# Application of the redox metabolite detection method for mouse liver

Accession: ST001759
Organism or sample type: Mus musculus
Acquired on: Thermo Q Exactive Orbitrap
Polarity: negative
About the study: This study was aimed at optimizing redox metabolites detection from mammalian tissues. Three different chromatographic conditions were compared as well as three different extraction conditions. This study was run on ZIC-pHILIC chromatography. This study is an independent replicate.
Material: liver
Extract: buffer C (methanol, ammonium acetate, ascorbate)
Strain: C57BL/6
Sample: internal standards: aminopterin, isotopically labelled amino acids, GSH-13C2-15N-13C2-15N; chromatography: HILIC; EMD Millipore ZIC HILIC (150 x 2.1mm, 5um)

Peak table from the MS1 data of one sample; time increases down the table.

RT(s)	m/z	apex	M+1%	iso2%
869	190.919	2.4e4	-	-
870	96.977	7.0e4	-	-
870	132.868	2.6e4	-	-
870	286.060	2.4e4	-	-
870	127.004	2.4e4	-	-
872	152.927	2.1e4	-	-
875	93.019	2.5e4	-	-
875	221.182	2.4e4	-	-
876	101.061	1.6e5	-	-
876	201.113	2.4e4	-	-
876	211.134	2.4e4	-	-
876	611.148	2.2e4	-	-
876	360.889	2.1e4	-	-
878	87.045	1.4e5	-	-
878	124.007	7.0e4	-	-
878	96.977	5.9e4	-	-
878	286.060	4.0e4	-	-
878	131.071	3.2e4	-	-
878	114.020	2.6e4	-	-
878	223.134	2.4e4	-	-
878	295.885	2.4e4	-	-
878	130.051	2.3e4	-	-
879	166.040	3.2e4	-	-
879	234.158	2.2e4	-	-
881	194.940	3.2e4	-	-
881	125.061	2.4e4	-	-
882	280.873	2.2e4	-	-
884	187.061	2.7e4	-	-
884	173.104	2.4e4	-	-
885	127.040	3.1e4	-	-
885	142.051	3.0e4	-	-
885	159.066	2.9e4	-	-
885	138.942	2.2e4	-	-
887	256.890	5.0e4	-	-
887	93.019	2.9e4	-	-
887	179.056	2.8e4	-	-
887	298.914	2.7e4	-	-
887	113.036	2.2e4	-	-
887	105.056	2.2e4	-	-
887	92.025	2.2e4	-	-
888	162.960	1.5e5	-	-
888	244.906	4.9e4	-	-
888	313.931	3.9e4	-	-
888	176.942	2.3e4	-	-
888	235.904	2.2e4	-	-
893	394.851	3.4e4	-	-
894	346.845	2.2e4	-	-
896	246.930	5.9e4	-	-
897	312.914	3.6e4	-	-
897	157.051	2.3e4	-	-
897	212.075	2.1e4	-	-
899	135.945	2.7e4	-	-
899	344.854	2.6e4	-	-
899	188.955	2.1e4	-	-
899	159.030	2.0e4	-	-
900	96.977	6.4e4	-	-
900	137.967	2.5e4	-	-
902	146.966	5.8e4	-	-
902	207.139	2.1e4	-	-
903	148.962	3.1e4	-	-
903	280.905	2.9e4	-	-
903	93.019	2.8e4	-	-
903	362.855	2.8e4	-	-
906	238.889	2.8e4	-	-
906	204.913	6.7e4	-	-
906	235.954	2.3e4	-	-
906	331.000	2.1e4	-	-
908	251.016	2.6e4	-	-
909	122.968	1.3e5	-	-
909	306.897	2.5e4	-	-
909	350.870	2.4e4	-	-
911	140.966	4.1e4	-	-
911	141.056	2.1e4	-	-
915	96.985	2.1e4	-	-
917	294.135	2.7e4	-	-
918	131.071	2.7e4	-	-
918	410.837	2.1e4	-	-
920	296.883	3.2e4	-	-
920	153.092	2.1e4	-	-
921	94.993	1.7e5	-	-
921	146.966	5.7e4	-	-
921	93.019	2.7e4	-	-
921	144.976	2.6e4	-	-
921	221.182	2.1e4	-	-
923	94.030	2.1e4	-	-
924	352.895	2.1e4	-	-
927	288.887	2.7e4	-	-
927	166.957	2.7e4	-	-
927	93.019	2.0e4	-	-
929	151.077	2.3e4	-	-
931	138.942	2.2e4	-	-
932	96.977	5.9e4	-	-
932	159.103	2.4e4	-	-
932	123.045	2.1e4	-	-
935	196.936	2.7e4	-	-
935	149.010	2.5e4	-	-
937	93.019	3.4e4	-	-
937	133.066	2.5e4	-	-
937	150.938	2.1e4	-	-
938	334.896	4.7e4	-	-
938	220.147	3.8e4	-	-
940	92.025	2.6e4	-	-
940	234.945	2.1e4	-	-
940	278.881	2.0e4	-	-
941	96.977	6.5e4	-	-
941	172.917	2.6e4	-	-
943	194.940	2.7e4	-	-
943	340.204	2.4e4	-	-
943	235.904	2.1e4	-	-
944	434.844	2.3e4	-	-
945	611.147	1.7e5	-	-
945	426.023	4.9e4	-	-
945	259.022	3.0e4	-	-
945	306.077	2.8e4	-	-
946	145.062	5.3e4	-	-
946	282.252	4.4e4	-	-
946	220.936	3.1e4	-	-
946	97.030	3.0e4	-	-
946	165.997	2.2e4	-	-
947	127.004	2.4e4	-	-
947	134.986	2.2e4	-	-
949	108.046	2.6e4	-	-
950	150.938	2.2e4	-	-
952	129.019	1.8e5	-	-
952	145.014	1.5e5	-	-
952	133.014	1.3e5	-	-
952	171.007	1.2e5	-	-
952	340.125	1.1e5	-	-
952	346.056	8.4e4	-	-
952	367.052	5.0e4	-	-
952	332.063	4.9e4	-	-
952	305.069	4.9e4	-	-
952	295.885	4.3e4	-	-
952	307.115	3.8e4	-	-
952	278.999	3.5e4	-	-
952	142.051	2.8e4	-	-
952	167.021	2.8e4	-	-
952	137.967	2.7e4	-	-
952	86.000	2.7e4	-	-
952	297.883	2.5e4	-	-
952	238.021	2.1e4	-	-
953	253.002	3.3e4	-	-
953	140.035	2.5e4	-	-
955	110.025	1.3e5	-	-
955	234.945	2.3e4	-	-
956	223.076	2.1e4	-	-
958	105.056	2.1e4	-	-
959	286.060	1.6e5	-	-
959	346.056	6.7e4	-	-
959	340.126	5.4e4	-	-
959	332.063	3.2e4	-	-
959	611.147	3.2e4	-	-
959	127.040	3.0e4	-	-
959	93.019	2.9e4	-	-
959	201.113	2.8e4	-	-
959	117.056	2.7e4	-	-
959	153.092	2.6e4	-	-
961	224.916	2.4e4	-	-
962	133.066	2.5e4	-	-
964	96.977	5.7e4	-	-
964	310.878	3.4e4	-	-
964	149.010	2.1e4	-	-
968	255.901	2.6e4	-	-
968	352.895	2.2e4	-	-
970	286.060	7.1e4	-	-
970	130.051	2.6e4	-	-
971	190.919	2.7e4	-	-
971	166.023	2.7e4	-	-
973	277.145	2.0e4	-	-
974	195.051	1.2e5	-	-
974	351.057	1.1e5	-	-
974	286.060	9.0e4	-	-
974	162.093	2.1e4	-	-
977	93.019	2.8e4	-	-
977	90.028	2.4e4	-	-
979	296.883	3.1e4	-	-
979	227.071	2.9e4	-	-
979	192.920	2.1e4	-	-
980	185.118	3.2e4	-	-
980	119.035	2.1e4	-	-
980	145.087	2.0e4	-	-
983	328.888	2.3e4	-	-
985	162.960	1.5e5	-	-
985	96.977	7.1e4	-	-
985	145.123	3.5e4	-	-
986	174.955	2.4e4	-	-
988	195.051	1.7e5	-	-
988	286.060	1.5e5	-	-
988	124.007	9.7e4	-	-
988	171.007	5.9e4	-	-
988	133.014	5.2e4	-	-
988	346.056	4.0e4	-	-
988	332.063	3.6e4	-	-
988	340.125	3.6e4	-	-
988	116.080	2.7e4	-	-
988	253.002	2.2e4	-	-
988	611.147	2.2e4	-	-
988	194.940	2.2e4	-	-
988	97.030	2.1e4	-	-
989	221.182	2.5e4	-	-
991	86.025	3.0e4	-	-
991	298.047	2.5e4	-	-
992	168.013	3.2e4	-	-
992	346.056	2.4e4	-	-
992	92.025	2.3e4	-	-
994	199.134	2.5e4	-	-
994	96.009	2.5e4	-	-
995	200.958	2.2e4	-	-
995	172.917	2.0e4	-	-
997	188.955	2.1e4	-	-
997	315.886	2.0e4	-	-
998	400.869	2.8e4	-	-
1000	126.020	2.9e4	-	-
1000	154.087	2.7e4	-	-
1001	163.113	2.1e4	-	-
1003	351.057	5.7e4	-	-
1003	109.041	4.1e4	-	-
1003	224.083	3.5e4	-	-
1003	112.999	2.2e4	-	-
1004	169.124	3.1e4	-	-
1004	224.916	2.3e4	-	-
1006	162.960	1.2e5	-	-
1006	129.019	1.2e5	-	-
1006	351.057	1.2e5	-	-
1006	286.060	1.1e5	-	-
1006	340.125	3.1e4	-	-
1007	125.061	2.3e4	-	-
1007	251.947	2.0e4	-	-
1009	223.134	2.3e4	-	-
1010	137.967	2.1e4	-	-
1013	254.016	2.7e4	-	-
1013	235.905	2.0e4	-	-
1015	406.903	6.9e4	-	-
1015	93.019	2.6e4	-	-
1015	340.204	2.4e4	-	-
1015	139.077	2.1e4	-	-
1016	394.965	9.7e4	14	-
1016	340.125	2.2e4	-	-
1016	286.060	9.5e4	-	-
1016	351.057	8.7e4	-	-
1016	96.977	6.6e4	-	-
1016	174.017	3.7e4	-	-
1016	346.056	3.6e4	-	-
1016	274.950	3.3e4	-	-
1016	295.885	2.9e4	-	-
1016	331.000	2.5e4	-	-
1016	253.002	2.3e4	-	-
1019	170.028	4.1e4	-	-
1019	168.013	2.7e4	-	-
1019	74.025	2.0e4	-	-
1021	187.061	2.6e4	-	-
1021	116.035	2.3e4	-	-
1021	94.030	2.0e4	-	-
1023	146.025	4.0e4	-	-
1023	194.940	2.4e4	-	-
1023	414.846	2.4e4	-	-
1023	362.855	2.3e4	-	-
1024	238.889	2.4e4	-	-
1025	286.060	4.5e4	-	-
1025	351.057	2.4e4	-	-
1026	124.007	4.5e4	-	-
1027	235.954	2.1e4	-	-
1029	96.985	2.1e4	-	-
1029	97.030	2.1e4	-	-
1030	312.902	2.1e4	-	-
1032	235.905	2.3e4	-	-
1032	288.887	2.2e4	-	-
1032	159.030	2.2e4	-	-
1032	90.028	2.1e4	-	-
1033	286.060	2.4e4	-	-
1033	272.883	7.5e4	-	-
1036	110.025	1.4e5	-	-
1036	162.960	1.3e5	-	-
1036	344.854	2.0e4	-	-
1038	314.886	7.5e4	-	-
1038	165.997	2.6e4	-	-
1038	114.020	2.5e4	-	-
1039	192.911	2.3e4	-	-
1039	213.143	2.3e4	-	-
1040	286.060	2.2e4	-	-
1041	187.061	2.2e4	-	-
1042	166.957	2.1e4	-	-
1042	224.916	2.0e4	-	-
1044	93.019	3.3e4	-	-
1044	223.134	2.1e4	-	-
1045	166.023	2.2e4	-	-
1047	168.961	3.8e4	-	-
1047	296.883	2.6e4	-	-
1048	328.925	1.6e5	-	-
1048	145.014	3.8e4	-	-
1048	124.007	2.5e4	-	-
1051	96.977	6.2e4	-	-
1051	332.897	3.3e4	-	-
1051	134.973	2.1e4	-	-
1053	142.051	2.5e4	-	-
1053	159.103	2.1e4	-	-
1054	162.960	1.3e5	-	-
1054	329.925	2.7e4	-	-
1054	232.937	2.6e4	-	-
1056	117.056	2.5e4	-	-
1056	123.902	2.3e4	-	-
1056	196.936	2.0e4	-	-
1057	313.931	2.8e4	-	-
1060	93.019	2.6e4	-	-
1060	290.945	2.0e4	-	-
1063	160.910	2.9e4	-	-
1066	156.908	7.1e4	-	-
1066	96.977	5.4e4	-	-
1066	286.060	2.4e4	-	-
1066	93.019	2.3e4	-	-
1069	158.909	3.1e4	-	-
1072	192.911	2.4e4	-	-
1074	190.919	2.1e4	-	-
1075	108.046	2.5e4	-	-
1075	221.182	2.4e4	-	-
1075	116.035	2.4e4	-	-
1077	153.997	1.3e5	-	-
1077	127.004	3.2e4	-	-
1077	93.019	2.6e4	-	-
1077	126.020	2.2e4	-	-
1078	272.883	7.6e4	-	-
1078	336.868	3.9e4	-	-
1078	86.000	3.2e4	-	-
1078	151.077	2.2e4	-	-
1078	153.031	2.2e4	-	-
1080	239.140	3.1e4	-	-
1080	195.906	8.0e4	-	-
1080	117.929	5.1e4	-	-
1080	105.936	2.9e4	-	-
1080	410.836	2.5e4	-	-
1080	114.934	2.1e4	-	-
1081	220.936	2.4e4	-	-
1083	163.077	2.2e4	-	-
1083	320.896	2.0e4	-	-
1084	228.205	2.7e4	-	-
1086	168.013	3.1e4	-	-
1086	254.015	3.0e4	-	-
1086	331.000	2.0e4	-	-
1087	130.051	2.4e4	-	-
1092	96.977	5.4e4	-	-
1092	201.113	2.3e4	-	-
1093	162.960	1.4e5	-	-
1093	392.864	2.3e4	-	-
1093	168.013	2.3e4	-	-
1093	221.182	2.0e4	-	-
1095	154.087	2.4e4	-	-
1095	135.945	2.1e4	-	-
1095	169.098	2.0e4	-	-
1096	254.919	1.3e5	-	-
1096	93.019	2.8e4	-	-
1096	112.999	2.4e4	-	-
1096	92.025	2.4e4	-	-
1099	192.911	2.5e4	-	-
1102	117.019	1.5e5	-	-
1102	154.960	1.0e5	-	-
1102	328.888	2.2e4	-	-
1104	96.978	6.0e4	-	-
1104	195.051	2.3e4	-	-
1105	344.853	2.3e4	-	-
1107	394.965	1.2e5	19	-
1107	124.007	2.6e4	-	-
1109	105.056	2.1e4	-	-
1109	221.182	2.1e4	-	-
1109	288.895	2.0e4	-	-
1110	176.942	3.7e4	-	-
1110	154.972	2.2e4	-	-
1112	294.912	6.3e4	-	-
1112	220.147	3.1e4	-	-
1115	165.997	2.1e4	-	-
1118	172.970	1.3e5	-	-
1118	354.879	5.8e4	-	-
1119	277.145	2.4e4	-	-
1119	149.010	2.1e4	-	-
1122	208.954	2.7e4	-	-
1122	93.019	2.3e4	-	-
1122	328.888	2.2e4	-	-
1125	394.965	8.2e4	-	-
1125	288.887	2.9e4	-	-
1127	276.901	3.0e4	-	-
1127	227.071	2.3e4	-	-
1128	199.098	2.9e4	-	-
1128	306.897	2.4e4	-	-
1128	96.009	2.3e4	-	-
1128	125.097	2.3e4	-	-
1130	116.080	2.4e4	-	-
1130	108.045	2.0e4	-	-
1134	166.015	2.0e4	-	-
1137	221.182	2.1e4	-	-
1137	105.936	2.1e4	-	-
1139	196.936	2.8e4	-	-
1139	114.934	2.1e4	-	-
1140	208.954	2.1e4	-	-
1141	376.861	5.6e4	11	-
1142	194.952	9.9e4	-	-
1143	255.901	2.1e4	-	-
1145	220.147	3.7e4	-	-
1146	394.965	1.1e5	14	-
1146	146.966	1.0e5	-	-
1146	166.054	5.1e4	-	-
1146	141.019	2.7e4	-	-
